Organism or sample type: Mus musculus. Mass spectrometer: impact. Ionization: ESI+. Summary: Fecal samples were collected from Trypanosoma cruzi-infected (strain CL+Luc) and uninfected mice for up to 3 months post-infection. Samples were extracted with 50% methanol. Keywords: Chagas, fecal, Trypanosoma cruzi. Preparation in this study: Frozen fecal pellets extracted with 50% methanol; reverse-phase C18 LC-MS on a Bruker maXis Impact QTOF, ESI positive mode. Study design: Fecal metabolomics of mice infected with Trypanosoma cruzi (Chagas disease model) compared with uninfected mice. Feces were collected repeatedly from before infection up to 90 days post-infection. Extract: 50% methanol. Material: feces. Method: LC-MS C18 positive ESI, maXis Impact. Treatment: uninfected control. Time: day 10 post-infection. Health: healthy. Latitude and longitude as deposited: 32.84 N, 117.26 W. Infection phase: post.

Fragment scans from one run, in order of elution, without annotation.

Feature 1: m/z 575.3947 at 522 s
115.080:27; 117.099:53; 175.136:73; 233.179:29; 349.187:45; 389.246:100; 447.288:58; 505.333:70; 523.313:35; 563.366:29

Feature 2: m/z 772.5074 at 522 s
117.095:7; 157.107:3; 157.126:5; 175.137:6; 186.127:3; 419.227:3; 447.292:4; 709.439:3; 767.482:4; 772.508:100

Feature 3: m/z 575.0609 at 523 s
99.085:59; 117.095:82; 175.138:97; 233.175:55; 313.199:54; 389.256:61; 447.292:100; 505.336:49; 523.308:72; 563.371:68

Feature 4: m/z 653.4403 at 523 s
99.085:39; 117.095:52; 133.091:100; 157.129:35; 175.135:49; 389.256:29; 447.291:31; 595.736:29; 625.379:28; 650.421:29

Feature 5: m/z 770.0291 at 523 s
87.049:45; 99.086:31; 117.095:100; 157.125:33; 175.137:83; 233.177:60; 447.291:37; 709.443:34; 766.513:34; 767.475:52

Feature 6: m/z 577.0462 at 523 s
87.049:9; 117.095:19; 313.196:8; 389.251:11; 396.217:6; 447.289:19; 463.264:7; 505.332:13; 564.368:6; 577.047:100

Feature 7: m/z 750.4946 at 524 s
117.095:7; 175.136:5; 186.129:6; 389.254:5; 747.486:11; 747.818:17; 748.150:9; 748.490:6; 748.824:3; 750.494:100

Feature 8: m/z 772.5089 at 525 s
117.096:6; 147.070:4; 175.135:4; 186.127:5; 389.252:6; 419.230:3; 709.430:4; 710.435:4; 767.490:3; 772.508:100

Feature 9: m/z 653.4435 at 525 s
99.085:44; 117.096:100; 144.081:40; 175.137:90; 177.116:34; 331.209:33; 447.290:36; 593.378:34; 595.739:40; 641.371:41

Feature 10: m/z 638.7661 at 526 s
117.094:89; 133.091:48; 175.136:53; 177.116:51; 233.175:50; 389.255:83; 447.290:100; 481.257:44; 505.336:77; 563.373:47

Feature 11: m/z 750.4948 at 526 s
117.096:11; 175.136:6; 186.129:4; 389.253:5; 607.363:4; 747.489:19; 747.818:17; 748.153:10; 748.488:5; 750.494:100

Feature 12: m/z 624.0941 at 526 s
99.085:26; 117.094:50; 133.089:42; 175.136:61; 389.255:31; 505.331:30; 563.371:26; 621.083:37; 621.411:46; 622.026:100

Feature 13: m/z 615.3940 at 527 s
89.064:7; 103.045:7; 117.094:16; 175.136:9; 389.253:8; 407.189:7; 447.291:11; 505.330:14; 612.403:9; 615.395:100

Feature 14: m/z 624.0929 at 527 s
89.064:34; 99.084:36; 117.095:65; 133.091:46; 313.201:35; 389.251:49; 447.295:54; 620.730:40; 621.413:37; 622.031:100

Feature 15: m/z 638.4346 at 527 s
115.080:71; 117.093:99; 133.091:44; 175.140:90; 389.254:89; 447.293:100; 505.330:92; 539.308:46; 597.349:55; 635.416:55

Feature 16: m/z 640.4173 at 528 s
117.096:18; 175.137:8; 233.177:7; 389.251:10; 447.295:13; 505.333:9; 539.315:6; 563.379:11; 597.349:6; 640.422:100

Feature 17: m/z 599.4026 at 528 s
117.096:26; 175.136:23; 331.210:21; 389.251:23; 447.295:39; 505.328:21; 596.057:71; 596.393:100; 596.728:54; 597.058:18

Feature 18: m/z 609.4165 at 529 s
117.096:100; 175.138:56; 233.178:34; 331.208:33; 389.255:63; 393.212:31; 447.295:66; 505.327:78; 567.334:32; 606.398:58

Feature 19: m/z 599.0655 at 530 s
117.093:12; 157.126:7; 175.136:12; 389.253:10; 447.297:9; 596.058:92; 596.391:100; 596.725:56; 597.059:20; 597.393:14

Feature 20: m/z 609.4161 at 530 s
115.080:54; 117.096:90; 175.137:52; 313.203:43; 389.256:73; 393.210:62; 447.292:58; 505.336:100; 567.334:58; 606.399:39

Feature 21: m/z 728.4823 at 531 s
99.087:3; 117.094:7; 133.091:3; 175.137:5; 233.179:4; 447.300:4; 505.293:3; 621.386:3; 679.438:4; 728.481:100

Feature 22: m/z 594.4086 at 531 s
99.085:39; 117.096:100; 175.135:49; 233.177:54; 331.203:40; 389.250:93; 447.291:59; 448.295:47; 563.370:57; 591.385:56

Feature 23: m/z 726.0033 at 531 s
87.049:36; 117.060:46; 117.095:74; 175.135:61; 389.257:60; 447.292:46; 563.348:37; 699.482:34; 722.495:100; 722.990:67

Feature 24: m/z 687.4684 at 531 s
89.065:59; 117.095:100; 133.090:90; 175.140:63; 177.113:49; 389.249:46; 629.420:43; 629.760:63; 630.090:46; 684.435:51

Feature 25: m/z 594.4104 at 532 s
117.095:93; 175.137:54; 313.198:42; 349.186:46; 389.248:79; 418.261:42; 447.291:100; 505.333:44; 581.342:48; 592.388:44

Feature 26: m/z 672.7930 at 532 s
99.087:9; 115.079:6; 117.096:15; 175.137:6; 447.294:8; 615.081:5; 669.444:22; 669.955:14; 670.459:100; 670.961:80

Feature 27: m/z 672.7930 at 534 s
117.096:19; 133.088:7; 157.125:6; 175.137:20; 389.256:5; 669.445:23; 669.767:9; 669.948:16; 670.458:100; 670.961:49

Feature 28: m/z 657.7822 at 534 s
87.050:40; 89.064:43; 117.096:69; 133.090:100; 144.082:55; 175.137:65; 447.303:50; 521.318:38; 655.094:42; 655.424:46

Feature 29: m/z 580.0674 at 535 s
87.049:100; 117.095:57; 133.091:50; 175.136:62; 299.142:90; 313.203:37; 363.199:38; 389.256:97; 447.296:92; 541.342:48

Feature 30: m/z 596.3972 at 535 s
117.095:25; 310.315:11; 313.201:12; 331.213:10; 389.250:17; 447.298:20; 505.332:19; 534.340:11; 563.379:11; 596.394:100

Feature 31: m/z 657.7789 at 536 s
117.096:100; 133.091:64; 175.135:67; 233.177:56; 389.250:59; 447.296:61; 505.332:62; 563.374:46; 621.421:47; 655.434:61

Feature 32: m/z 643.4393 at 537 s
117.095:100; 133.090:71; 157.124:45; 175.136:89; 389.250:56; 447.294:60; 505.333:45; 621.421:45; 640.082:55; 640.413:70

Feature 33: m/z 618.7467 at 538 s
99.085:16; 117.095:35; 175.136:21; 233.176:15; 389.254:35; 447.295:32; 505.334:23; 615.409:70; 615.738:100; 616.073:56

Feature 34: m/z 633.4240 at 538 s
117.095:11; 175.138:9; 233.176:7; 389.249:12; 447.296:10; 630.083:64; 630.416:100; 630.752:59; 631.088:29; 631.429:8

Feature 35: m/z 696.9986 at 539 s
117.095:100; 175.137:76; 186.128:32; 233.175:45; 447.295:73; 505.332:45; 563.379:58; 693.450:34; 693.790:77; 694.121:51

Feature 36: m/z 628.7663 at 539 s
89.064:52; 117.096:85; 175.135:100; 389.254:91; 447.292:72; 505.340:64; 563.376:55; 621.414:62; 625.402:59; 626.080:55

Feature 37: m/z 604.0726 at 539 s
87.050:35; 117.095:52; 157.125:23; 175.136:39; 389.252:44; 447.297:32; 600.723:39; 601.059:100; 601.402:83; 601.734:25

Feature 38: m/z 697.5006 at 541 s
117.096:65; 175.136:57; 389.254:38; 447.292:34; 505.335:45; 563.374:30; 621.418:34; 693.795:73; 694.122:100; 694.462:75

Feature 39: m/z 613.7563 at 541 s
99.085:14; 117.095:22; 313.199:15; 355.073:19; 389.251:19; 447.293:32; 563.373:20; 610.736:18; 611.390:100; 611.893:67

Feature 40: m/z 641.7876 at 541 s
117.096:29; 175.134:15; 389.251:33; 447.291:22; 505.333:11; 563.378:12; 611.357:16; 639.411:97; 639.747:100; 640.081:47

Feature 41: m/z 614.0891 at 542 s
99.085:27; 117.094:50; 175.137:40; 355.072:42; 447.293:47; 505.335:30; 563.381:27; 611.393:100; 611.889:98; 612.398:29

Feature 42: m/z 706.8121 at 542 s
89.065:72; 99.085:45; 115.080:49; 117.095:100; 133.090:61; 157.126:75; 175.137:74; 649.090:47; 649.449:46; 670.460:44

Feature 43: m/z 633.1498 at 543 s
87.049:7; 355.073:12; 356.068:8; 357.072:13; 630.080:98; 630.416:100; 630.751:60; 631.086:30; 631.423:10; 633.149:39

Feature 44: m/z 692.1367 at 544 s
115.081:52; 117.096:100; 133.090:81; 157.126:68; 175.137:88; 177.115:76; 233.178:95; 447.290:56; 689.111:63; 689.452:70

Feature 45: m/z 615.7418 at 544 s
117.096:21; 175.135:13; 233.176:11; 371.236:9; 389.251:17; 447.290:15; 505.335:20; 563.366:15; 612.387:10; 615.740:100

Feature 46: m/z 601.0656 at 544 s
117.096:17; 133.088:7; 157.127:7; 175.136:9; 389.252:12; 447.294:12; 505.335:9; 595.370:6; 598.896:6; 601.065:100

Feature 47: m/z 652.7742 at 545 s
87.050:26; 117.096:68; 175.137:32; 389.252:40; 447.293:54; 505.345:34; 563.345:32; 649.428:74; 649.761:100; 650.097:68

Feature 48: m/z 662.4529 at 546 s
117.095:29; 133.089:28; 157.126:27; 175.139:37; 233.177:28; 389.250:28; 659.437:100; 659.773:62; 660.103:80; 660.438:29

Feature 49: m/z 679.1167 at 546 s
99.086:7; 117.096:11; 133.092:8; 175.137:9; 389.246:9; 447.289:6; 505.335:7; 677.068:6; 677.417:13; 679.115:100

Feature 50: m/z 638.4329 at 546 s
87.050:98; 117.095:100; 175.139:69; 233.174:47; 447.294:48; 634.748:46; 635.088:55; 635.154:70; 635.415:51; 636.157:37

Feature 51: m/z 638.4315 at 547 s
87.049:79; 99.084:30; 117.095:54; 389.250:40; 447.294:33; 505.340:30; 635.085:100; 635.157:33; 635.422:66; 635.759:41

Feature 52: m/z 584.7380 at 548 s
117.095:63; 299.139:67; 301.156:80; 331.218:49; 389.253:54; 447.297:45; 493.300:38; 563.379:39; 582.365:100; 582.872:74

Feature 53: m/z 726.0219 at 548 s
117.095:100; 175.135:67; 233.178:64; 447.296:55; 505.336:47; 563.374:37; 679.460:39; 722.807:49; 723.140:56; 723.474:63

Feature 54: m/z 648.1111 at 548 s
89.066:44; 115.080:65; 117.095:100; 133.089:83; 157.127:52; 175.136:58; 233.176:43; 447.290:62; 644.753:50; 645.089:95

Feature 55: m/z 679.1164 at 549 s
117.095:13; 389.252:10; 447.294:11; 448.299:6; 505.332:8; 563.375:9; 621.413:7; 677.076:6; 677.409:17; 679.116:100

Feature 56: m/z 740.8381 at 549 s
99.084:55; 115.078:38; 117.095:100; 133.090:48; 157.125:35; 175.137:60; 177.117:70; 233.179:31; 737.487:53; 738.147:38

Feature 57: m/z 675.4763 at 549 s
117.095:23; 175.137:19; 233.179:12; 389.252:18; 447.292:14; 505.335:15; 563.380:12; 649.754:14; 673.436:73; 673.774:100

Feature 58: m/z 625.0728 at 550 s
103.044:10; 117.094:18; 175.135:15; 355.072:18; 389.253:21; 447.290:15; 563.378:16; 621.419:13; 622.024:31; 625.071:100

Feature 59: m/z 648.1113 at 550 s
115.079:36; 117.096:100; 133.089:37; 157.125:34; 175.137:57; 389.255:66; 393.212:36; 447.291:48; 505.340:46; 563.381:47

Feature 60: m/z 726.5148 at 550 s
117.095:100; 133.089:41; 157.124:42; 175.137:83; 233.178:43; 389.254:68; 447.294:65; 505.330:40; 563.382:52; 621.416:34
